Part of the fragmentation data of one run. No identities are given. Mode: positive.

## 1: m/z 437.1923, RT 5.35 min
mz,intensity
79.0541,9
149.0981,10
166.0549,13
221.9386,8
250.0628,8
261.9396,9
293.0959,8
356.2346,9
356.7785,9
357.7145,8
391.8629,8
414.9353,8
427.7139,9
437.1960,100

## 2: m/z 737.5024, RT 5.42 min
mz,intensity
184.0707,2
251.0776,1
256.0573,2
311.1813,1
353.1504,2
372.8299,1
407.7759,1
428.1978,1
431.6945,1
517.1692,2
536.6035,1
692.8713,2
733.5536,2
737.5059,100

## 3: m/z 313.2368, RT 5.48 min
mz,intensity
105.0344,10
149.0612,45
149.9853,9
190.9624,11
209.1854,9
245.9690,15
260.8518,12
275.2018,8
280.2533,10
283.1599,9
289.0877,11
293.2083,13
295.2209,11
313.2346,100

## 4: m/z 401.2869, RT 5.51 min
mz,intensity
125.0210,8
125.0718,6
177.0372,7
181.0824,7
255.2028,6
306.8877,8
337.9661,6
346.9908,8
347.1836,9
378.0073,13
378.9322,7
383.0335,7
399.2941,7
401.2875,100

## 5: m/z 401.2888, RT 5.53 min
mz,intensity
95.0838,8
115.9634,7
126.0225,7
210.9939,7
300.1162,7
306.1028,8
325.0765,7
338.0246,11
356.1188,7
378.0049,15
379.1516,9
382.3060,7
399.3116,10
401.2874,100

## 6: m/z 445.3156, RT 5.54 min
mz,intensity
85.0252,7
90.9460,5
97.0954,5
182.0851,7
237.0826,6
280.3116,7
301.0257,10
322.3852,8
363.4479,5
404.7024,6
426.8141,5
434.1798,5
437.2042,5
445.3152,100

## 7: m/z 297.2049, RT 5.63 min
mz,intensity
83.0846,4
95.0876,4
109.0983,10
235.2042,3
237.2212,4
247.2398,7
252.2468,4
252.2699,9
256.2330,4
264.2694,15
282.2791,100
295.2231,29
297.2022,62

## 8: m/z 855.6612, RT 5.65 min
mz,intensity
293.1790,8
311.1897,31
312.1917,5
329.2001,42
330.2035,6
347.2108,32
348.2131,5
583.4246,100
584.4285,36
585.4263,8

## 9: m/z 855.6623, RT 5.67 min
mz,intensity
293.1759,5
311.1908,22
312.1976,6
329.2013,33
330.2067,10
347.2132,28
348.2142,4
352.2198,3
583.3216,4
583.4234,100
584.4289,27
585.4330,8

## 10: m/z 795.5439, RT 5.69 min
mz,intensity
142.9416,3
194.9236,2
214.0611,2
311.1794,2
401.1761,2
443.3754,2
527.2834,3
538.5247,4
563.5660,2
569.5023,2
634.1188,2
671.9529,2
792.6028,2
795.5458,100

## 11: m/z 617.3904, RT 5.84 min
mz,intensity
243.9436,15
245.9366,23
247.9318,16
267.9403,21
269.9391,17
287.9457,19
290.9253,15
349.9608,24
393.9675,22
415.9741,15
455.9891,18
475.9969,33
540.0074,56
617.3865,100

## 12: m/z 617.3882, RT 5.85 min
mz,intensity
245.9381,17
246.9238,16
247.9311,16
269.9333,16
287.9483,19
289.9430,16
393.9673,24
413.9734,17
455.9904,18
475.9932,16
477.9900,26
540.0094,53
558.0208,17
617.3865,100

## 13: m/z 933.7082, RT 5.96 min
mz,intensity
243.0913,4
261.1013,8
319.1953,8
337.2056,52
338.2085,10
343.2227,16
355.2166,100
356.2195,22
357.2209,3
373.2262,9
635.4571,92
636.4615,38
637.4631,8

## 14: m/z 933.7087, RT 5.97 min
mz,intensity
243.0910,3
261.1029,5
319.1933,5
337.2052,33
338.2085,6
343.2231,11
355.2164,82
356.2191,18
373.2267,8
635.4571,100
636.4610,38
637.4634,8

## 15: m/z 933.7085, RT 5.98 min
mz,intensity
243.0923,4
261.1021,7
319.1932,8
337.2062,60
338.2080,10
343.2212,11
355.2163,100
356.2193,22
373.2284,10
635.4578,100
636.4018,4
636.4610,48
637.4623,12

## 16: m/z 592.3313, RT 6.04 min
mz,intensity
180.1012,21
209.0926,4
210.0303,5
241.1368,6
299.1430,7
301.1551,100
302.1622,26
303.1719,22
343.1551,6
465.2290,5
466.2228,6
467.2296,6
589.2969,7
592.3242,9

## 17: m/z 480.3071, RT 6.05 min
mz,intensity
135.1183,11
161.1301,11
176.9954,10
183.0424,10
276.0936,10
309.8114,13
339.2090,10
339.2923,100
340.2953,19
341.3016,27
355.2123,12
462.3106,25
464.2832,9
480.3112,60

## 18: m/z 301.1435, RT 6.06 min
mz,intensity
93.0704,8
97.9897,9
109.1026,10
116.0776,9
135.0735,9
180.9117,9
229.0416,10
235.9119,9
268.1723,12
282.2904,15
284.0202,10
299.0888,12
299.3459,12
301.1446,100

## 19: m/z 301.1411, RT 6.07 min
mz,intensity
112.1110,5
126.0928,10
152.0345,6
175.1524,6
203.1392,6
245.0829,8
245.2282,7
255.1228,6
267.1479,6
277.1066,6
282.2758,14
283.2792,7
299.1571,8
301.1425,100

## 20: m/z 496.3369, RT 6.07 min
mz,intensity
86.0946,5
104.1063,9
124.9997,6
184.0731,100
185.0786,9
496.3409,73

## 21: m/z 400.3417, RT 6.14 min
mz,intensity
85.0273,69
110.0724,6
202.1959,5
217.1165,5
257.1914,7
283.2703,7
283.2975,5
296.2919,7
313.2779,12
341.2683,18
367.9928,6
398.2327,9
398.3205,38
400.3451,100

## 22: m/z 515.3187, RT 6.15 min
mz,intensity
85.0301,4
86.0931,11
104.1066,83
146.9789,17
173.0304,6
222.1588,4
239.2365,5
313.2751,19
354.2723,5
413.1211,5
459.2507,100
460.2557,20
486.2784,5
515.3192,75

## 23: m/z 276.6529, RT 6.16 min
mz,intensity
81.0697,35
104.1061,38
137.1329,41
149.0213,100
155.1029,35
159.0528,40
184.0752,90
216.0061,44
226.0462,38
240.1004,64
255.9987,45
258.8053,38
268.1522,87
275.1119,55

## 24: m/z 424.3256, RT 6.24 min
mz,intensity
85.0271,77
144.1028,38
177.1593,23
184.1352,30
265.1432,19
275.9859,23
298.1739,19
303.1819,38
306.2656,23
321.1909,23
330.1462,23
359.2535,23
362.9912,39
422.3164,100

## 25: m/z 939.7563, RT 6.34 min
mz,intensity
321.2114,9
339.2216,37
340.2247,8
345.2384,16
357.2326,42
358.2352,9
375.2422,21
376.2454,4
639.4891,100
640.4921,39
641.4926,10

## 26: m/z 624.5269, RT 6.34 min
mz,intensity
323.2560,100
324.2599,20
325.2361,8
622.0300,16

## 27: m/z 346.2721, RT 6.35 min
mz,intensity
142.9317,1
346.2715,100

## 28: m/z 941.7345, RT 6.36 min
mz,intensity
321.2109,8
339.2208,41
340.2255,9
345.2382,29
346.2404,4
357.2321,48
358.2370,9
375.2419,23
376.2481,3
639.4883,100
640.4916,40
641.4843,14
642.4818,4
645.5023,6

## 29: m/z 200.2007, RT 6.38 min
mz,intensity
83.0487,6
93.0605,10
97.0655,7
97.1039,7
98.0941,7
102.0651,10
107.0859,12
108.0954,7
114.9469,7
159.0827,6
181.0587,8
181.1525,17
188.1185,8
200.2033,100

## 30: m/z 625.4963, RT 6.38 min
mz,intensity
243.9406,4
245.9376,5
246.9218,4
247.9310,4
289.9417,4
290.9297,4
323.2566,66
324.2593,16
325.2362,17
326.2368,3
477.9912,4
540.0048,7
622.0297,100
623.0334,27

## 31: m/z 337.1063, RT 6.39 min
mz,intensity
89.0583,2
123.1149,2
151.1429,3
157.0168,2
164.0623,3
195.0858,2
203.1038,2
211.8162,4
240.1115,3
281.1738,3
303.6920,3
331.2088,3
335.2868,4
337.1049,100

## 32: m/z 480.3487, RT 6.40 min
mz,intensity
104.1056,23
181.0254,7
184.0736,11
191.0605,7
240.0974,10
311.2628,9
339.2214,16
339.2895,14
340.3078,8
341.2997,19
346.1535,7
456.0629,7
462.2884,10
480.3485,100

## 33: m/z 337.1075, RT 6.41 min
mz,intensity
109.0258,3
132.9841,3
147.1196,3
151.0986,4
155.0201,4
171.1268,3
190.9618,3
225.0671,3
247.1042,3
291.1350,5
294.0854,4
321.2100,3
335.2347,6
337.1045,100

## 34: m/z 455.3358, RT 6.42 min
mz,intensity
201.1212,3
231.0691,3
282.2937,3
313.2769,11
323.1944,3
345.2388,4
353.2403,4
357.2349,8
358.2252,3
360.9933,4
408.7654,3
452.4071,5
453.3835,5
455.3378,100

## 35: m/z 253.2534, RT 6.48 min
mz,intensity
81.0714,17
95.0864,15
109.1028,15
111.1193,17
123.1194,32
135.1159,10
136.9451,13
141.1073,7
141.1318,42
183.1693,8
196.1218,9
233.2200,10
235.2442,26
253.2541,100

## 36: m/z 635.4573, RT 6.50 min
mz,intensity
321.2386,7
337.1030,61
337.2083,8
337.2379,9
338.1072,9
339.2179,6
355.2160,90
356.2184,26
373.2239,77
374.2270,18
375.2361,7
633.3693,7
633.4319,9
635.4561,100

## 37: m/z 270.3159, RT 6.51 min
mz,intensity
105.0768,8
119.0191,7
134.9898,4
175.1563,7
177.0050,4
212.0225,6
224.1502,4
227.1529,5
255.1117,4
268.0749,4
270.3169,100

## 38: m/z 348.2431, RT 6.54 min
mz,intensity
79.0530,9
125.0961,10
129.1010,9
149.0144,27
163.1454,14
223.0495,19
230.1379,14
311.1472,11
311.1917,35
312.2042,16
329.1963,19
330.2029,9
339.1845,10
348.2432,100

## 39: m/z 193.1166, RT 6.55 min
mz,intensity
83.0867,37
102.0505,53
118.0419,67
131.0002,56
135.0417,100
193.1137,86

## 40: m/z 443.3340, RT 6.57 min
mz,intensity
133.0869,3
154.9425,3
158.0981,3
197.0308,3
258.1165,3
266.0958,3
287.2048,3
415.3073,3
419.2322,3
419.8114,3
439.4829,3
441.2384,6
441.3782,12
443.3357,100

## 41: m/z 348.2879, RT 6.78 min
mz,intensity
89.0637,5
117.0650,3
121.1000,4
137.0624,4
140.0720,4
198.0987,5
199.1331,5
304.1894,3
310.0744,3
327.7427,6
331.1862,3
333.1611,4
333.2977,3
348.2914,100

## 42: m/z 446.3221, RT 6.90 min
mz,intensity
95.0863,6
120.0491,7
123.0457,13
131.0767,8
136.0743,65
147.0443,20
165.0529,24
166.0652,13
182.0820,100
183.0825,16
205.2031,7
245.1607,7
333.2229,7
446.3284,21

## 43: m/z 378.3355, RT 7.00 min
mz,intensity
77.0196,5
89.0612,4
95.0867,5
120.0811,5
135.1108,6
166.0817,9
223.1050,5
310.1635,5
311.1942,8
316.2341,6
331.2077,7
337.2581,6
376.2482,6
378.3367,100

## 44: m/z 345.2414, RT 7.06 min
mz,intensity
101.0373,5
105.0729,7
133.0992,4
137.0600,7
163.0861,7
183.1180,10
188.0269,5
239.2357,11
241.2390,6
265.2513,5
313.2759,12
315.2403,6
343.1633,7
345.2406,100

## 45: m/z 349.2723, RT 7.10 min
mz,intensity
97.1025,1
111.1070,1
149.0162,1
173.0832,1
183.0033,1
209.1468,1
237.1413,1
313.2756,2
317.2648,1
339.2240,2
343.1817,1
347.1815,1
347.2184,1
349.2722,100

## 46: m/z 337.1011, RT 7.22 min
mz,intensity
174.9909,2
181.0899,2
186.9633,2
190.9996,3
200.0258,3
226.0448,3
227.0028,2
229.0385,2
253.0773,3
269.0866,5
274.1259,2
335.1367,5
335.3546,2
337.1047,100

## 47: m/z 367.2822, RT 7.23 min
mz,intensity
97.1123,8
104.0713,21
139.0718,6
155.0565,7
175.1470,8
201.1709,5
205.1173,6
246.0321,6
257.1039,6
265.2174,5
347.3564,6
355.2179,12
365.1423,11
367.2831,100

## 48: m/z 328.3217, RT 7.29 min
mz,intensity
83.0886,2
85.0980,3
87.0234,2
95.0838,2
109.1038,2
130.0607,2
174.1368,2
199.1664,2
262.0495,2
281.2184,2
310.3083,6
311.2548,3
311.2981,12
328.3232,100

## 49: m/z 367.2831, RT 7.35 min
mz,intensity
109.0812,5
117.0918,7
190.9979,4
199.0469,6
201.8596,6
211.0965,4
235.1487,5
256.1593,4
265.0208,5
277.1292,5
337.3323,4
364.0233,6
365.1376,19
367.2873,100

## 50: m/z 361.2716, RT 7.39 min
mz,intensity
151.1453,3
157.1112,6
179.0950,3
208.9141,3
210.0144,3
226.9515,7
253.0189,2
282.1021,3
303.2293,3
304.2533,3
318.2842,3
359.1433,4
359.2798,6
361.2704,100

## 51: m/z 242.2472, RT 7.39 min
mz,intensity
85.1025,16
97.0620,7
116.9570,4
119.0873,5
121.0950,7
125.0429,7
197.1406,8
213.0431,6
224.2449,6
242.2490,100

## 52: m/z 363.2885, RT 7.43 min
mz,intensity
158.9649,3
177.0531,3
197.1364,1
197.1919,1
294.3197,1
309.1373,1
322.1840,1
329.2307,1
343.1806,3
355.2205,1
360.2083,2
361.0080,3
361.2711,3
363.2901,100

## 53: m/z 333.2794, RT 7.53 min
mz,intensity
81.0703,20
83.0852,8
93.0695,11
95.0857,14
121.1018,17
123.1174,13
135.1167,15
149.0588,6
163.1433,9
205.1955,7
249.1839,12
263.2016,7
287.2421,7
333.2805,100

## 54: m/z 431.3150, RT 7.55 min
mz,intensity
85.0259,1
120.0805,28
121.0821,2
166.0503,1
166.0870,31
167.0883,4
429.3191,2
429.3697,1
431.3144,100

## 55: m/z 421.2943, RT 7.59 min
mz,intensity
83.0844,1
90.9951,2
132.1003,1
136.0751,1
151.1083,2
155.0141,3
156.0832,2
183.0850,1
233.8928,2
303.1670,2
418.3357,10
419.2617,1
419.3326,12
421.2940,100

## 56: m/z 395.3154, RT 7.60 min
mz,intensity
86.0958,43
87.0984,8
121.1027,6
132.1027,100
133.1095,13
184.1319,7
239.2389,6
267.1208,5
327.2312,16
350.2852,6
350.3529,24
351.3545,6
393.1902,9
393.2966,25

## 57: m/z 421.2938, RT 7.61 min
mz,intensity
80.9538,7
83.0841,10
85.0240,7
155.0068,7
156.0838,7
171.9753,8
213.0500,7
242.8442,9
244.1071,7
339.2293,7
403.4132,7
419.3297,17
419.4003,9
421.2932,100

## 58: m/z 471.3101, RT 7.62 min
mz,intensity
113.1337,9
133.0357,7
140.1056,8
141.0698,7
179.1109,7
214.9516,7
295.3271,9
296.3263,10
325.3089,7
415.9068,9
451.3448,7
468.3533,10
469.2884,12
471.3123,100

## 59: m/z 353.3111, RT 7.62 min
mz,intensity
83.0842,24
113.0790,14
117.0687,20
149.0757,18
165.1270,14
165.1470,17
225.0527,13
228.1010,17
251.2705,14
310.3570,15
331.2986,27
351.1069,20
351.1860,51
351.2861,100

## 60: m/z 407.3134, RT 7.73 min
mz,intensity
120.0803,8
155.0126,7
164.9950,8
233.0965,6
243.2876,7
264.2709,9
289.2767,7
360.3183,15
364.9893,7
365.3008,12
389.3997,6
405.1723,8
405.3761,9
407.3109,100

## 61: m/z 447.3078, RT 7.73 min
mz,intensity
85.0253,8
87.0451,6
177.1017,7
181.0863,8
235.1446,6
271.9867,10
289.0424,6
297.0959,6
325.2855,7
429.3190,6
439.0414,8
445.2392,7
445.2906,9
447.3084,100

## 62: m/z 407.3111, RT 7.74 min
mz,intensity
95.0846,6
138.1248,5
140.9581,5
184.0713,13
184.1358,5
247.1182,7
271.1901,6
293.2253,10
308.0946,8
360.3197,5
389.3544,6
404.7994,6
405.2888,9
407.3124,100

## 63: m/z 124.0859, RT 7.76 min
mz,intensity
83.0589,2
84.0481,3
108.0655,3
116.9748,4
124.0868,100

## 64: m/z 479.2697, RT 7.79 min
mz,intensity
89.0621,8
123.0385,8
133.1003,9
181.0978,9
182.0819,8
196.9323,8
212.2325,8
267.2696,9
311.1301,8
342.3104,8
409.2918,8
430.2962,10
442.2904,8
479.2713,100

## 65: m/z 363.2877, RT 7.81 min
mz,intensity
82.0770,4
90.9770,6
149.0237,10
156.0906,4
158.9604,5
161.1309,4
176.9636,6
178.9657,4
205.1935,5
226.9476,6
229.1387,4
237.0018,6
300.7155,4
363.2879,100

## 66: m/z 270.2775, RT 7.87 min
mz,intensity
83.0838,6
97.0978,5
133.9746,4
156.0107,7
166.9674,6
211.1663,3
230.1413,6
267.7544,7
270.2796,100

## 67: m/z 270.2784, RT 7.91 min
mz,intensity
84.0807,8
149.1325,7
152.0050,5
172.0814,5
204.0514,5
211.0482,5
229.0734,6
230.1301,7
249.8606,6
254.2496,7
270.2768,100

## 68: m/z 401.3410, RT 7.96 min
mz,intensity
81.0679,11
97.1066,14
121.0973,9
123.1188,13
172.9648,9
175.1110,15
188.9893,11
205.9940,12
264.1269,13
383.3265,10
388.0002,12
399.2092,18
399.3097,29
401.3446,100

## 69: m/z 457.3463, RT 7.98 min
mz,intensity
83.0864,9
90.9777,10
97.1018,8
140.1082,11
143.0837,8
151.0700,10
172.9792,7
186.1235,13
240.2722,17
298.2540,35
299.2547,9
438.3655,10
442.1651,10
457.3516,100

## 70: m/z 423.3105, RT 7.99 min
mz,intensity
146.9831,7
153.8421,6
155.0088,13
184.1296,6
189.0073,7
284.8157,9
335.1443,6
361.1862,6
363.3193,6
365.2921,10
381.7055,6
400.8680,6
408.3870,10
423.3061,100

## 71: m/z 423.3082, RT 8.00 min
mz,intensity
86.0993,8
108.0607,8
189.0032,11
195.1052,14
226.9579,9
321.1400,9
365.3019,8
379.2179,11
380.2056,10
395.2294,28
421.1189,12
421.2241,16
421.3304,9
423.3098,100

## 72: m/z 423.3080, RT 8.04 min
mz,intensity
80.9445,11
85.0269,12
101.0719,12
155.0144,13
203.0288,8
361.2188,9
364.7159,8
376.8151,8
382.2871,8
395.2326,18
398.2273,12
421.2320,25
421.3773,11
423.3093,100

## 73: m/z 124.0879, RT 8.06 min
mz,intensity
80.0492,2
83.0592,7
93.9398,2
95.0773,1
115.9628,1
124.0866,100

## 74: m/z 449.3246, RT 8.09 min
mz,intensity
119.9993,8
122.0332,7
145.0862,9
149.0200,7
156.0125,7
172.0305,8
187.0394,7
210.1140,12
312.8289,6
334.2455,6
446.2491,8
447.2942,16
447.3452,8
449.3229,100

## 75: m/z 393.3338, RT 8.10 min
mz,intensity
80.9420,6
185.0748,7
248.0350,8
293.1719,7
305.2848,7
309.1331,5
319.1946,7
348.3298,5
391.2082,5
391.2451,5
391.3123,7
391.3671,6
391.8282,9
393.3328,100

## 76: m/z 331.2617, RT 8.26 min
mz,intensity
97.0981,5
123.0371,5
128.9441,6
148.9866,5
149.0854,6
151.1453,5
162.9085,6
183.0607,5
266.8889,7
308.8920,6
312.2941,5
329.1504,6
329.1852,9
331.2650,100

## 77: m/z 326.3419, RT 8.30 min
mz,intensity
149.0587,6
150.1330,7
238.8783,7
246.2247,7
258.8900,7
263.2343,5
265.2495,8
267.1149,6
281.8893,5
285.2995,25
286.3185,6
306.0135,5
324.3079,8
326.3441,100

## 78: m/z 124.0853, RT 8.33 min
mz,intensity
83.0633,1
124.0864,100

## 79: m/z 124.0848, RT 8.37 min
mz,intensity
83.0409,1
83.0610,1
84.0424,1
124.0865,100

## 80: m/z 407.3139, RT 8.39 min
mz,intensity
140.0389,6
140.0657,4
143.0095,5
171.9866,5
179.0547,6
181.0882,4
184.0737,4
195.1191,4
306.0436,5
314.7203,5
351.1678,4
386.7659,12
405.2995,8
407.3118,100

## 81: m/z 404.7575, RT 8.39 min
mz,intensity
123.0939,80
155.0057,54
205.1872,46
208.8844,57
240.9991,63
256.1309,60
281.9088,54
283.2567,60
312.3014,46
349.1693,51
386.7581,80
389.3431,86
395.7427,100

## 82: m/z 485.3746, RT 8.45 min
mz,intensity
119.0834,9
127.0575,10
137.0123,10
148.9252,9
170.0199,11
268.3008,22
281.0302,12
314.9752,12
319.1425,11
326.2868,46
352.8283,9
354.2520,10
467.4093,9
485.3801,100

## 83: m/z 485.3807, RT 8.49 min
mz,intensity
172.0791,5
184.8915,5
266.2833,3
268.3026,9
292.2986,4
294.0597,3
326.2882,24
328.2870,3
355.2802,3
371.2401,4
441.3029,4
468.3641,8
483.3445,4
485.3760,100

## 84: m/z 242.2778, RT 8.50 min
mz,intensity
107.0521,100
107.9644,71
134.0697,82
184.8810,75
186.1152,68

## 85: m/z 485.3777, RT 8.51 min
mz,intensity
86.1003,5
127.1459,4
140.1046,5
172.0786,9
183.2092,5
255.1757,5
268.3011,18
309.2621,5
326.2549,5
326.2931,29
327.2826,15
382.3653,9
482.8055,5
485.3791,100

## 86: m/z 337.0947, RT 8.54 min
mz,intensity
95.0859,87
162.1241,73
169.0392,97
193.1880,100
199.0623,70
206.1091,60
209.0766,60
218.1122,83
250.2139,70
282.2803,83
292.0464,60
298.3112,97
317.2098,67
335.1716,73

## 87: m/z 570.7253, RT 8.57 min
mz,intensity
81.0293,9
96.0866,11
129.0591,10
162.1115,9
186.1242,8
216.9262,12
239.0922,12
244.1648,24
247.8332,12
446.1260,9
551.4912,12
568.3544,10
568.5685,11
570.7217,100

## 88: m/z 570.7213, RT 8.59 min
mz,intensity
81.0315,15
83.0870,8
97.0644,9
118.0970,9
121.1040,12
186.1251,17
228.8848,9
285.2473,13
339.2849,9
409.2918,10
567.5205,10
568.5202,10
568.5580,12
570.7203,100

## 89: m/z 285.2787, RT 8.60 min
mz,intensity
121.0907,6
145.1221,6
200.0721,5
228.8942,9
233.9002,7
239.2325,6
241.1046,5
257.2481,100
258.2495,30
262.8835,5
275.2581,41
276.2631,8
279.9129,9
285.2808,54

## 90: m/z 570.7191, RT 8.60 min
mz,intensity
103.0786,17
185.0502,12
215.1422,22
257.2501,17
267.1784,11
285.2793,20
289.1373,13
300.2885,18
378.8378,11
385.0461,13
444.3887,12
460.6825,13
568.5854,10
570.7162,100

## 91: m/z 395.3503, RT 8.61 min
mz,intensity
90.9755,7
95.0804,4
136.0486,3
224.8804,2
279.0825,4
325.0112,2
361.3122,3
377.3273,3
393.1892,3
393.2448,3
393.2627,4
393.3484,5
395.3470,100

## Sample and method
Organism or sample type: Homo sapiens
Acquired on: impact
Study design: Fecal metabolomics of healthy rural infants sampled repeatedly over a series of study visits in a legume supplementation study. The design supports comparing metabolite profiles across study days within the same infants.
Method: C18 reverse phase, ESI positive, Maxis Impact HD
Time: day 0
Material: feces
Clinical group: healthy
Extract: ethanol-water (9:1)
Title: Malawi Legume Study
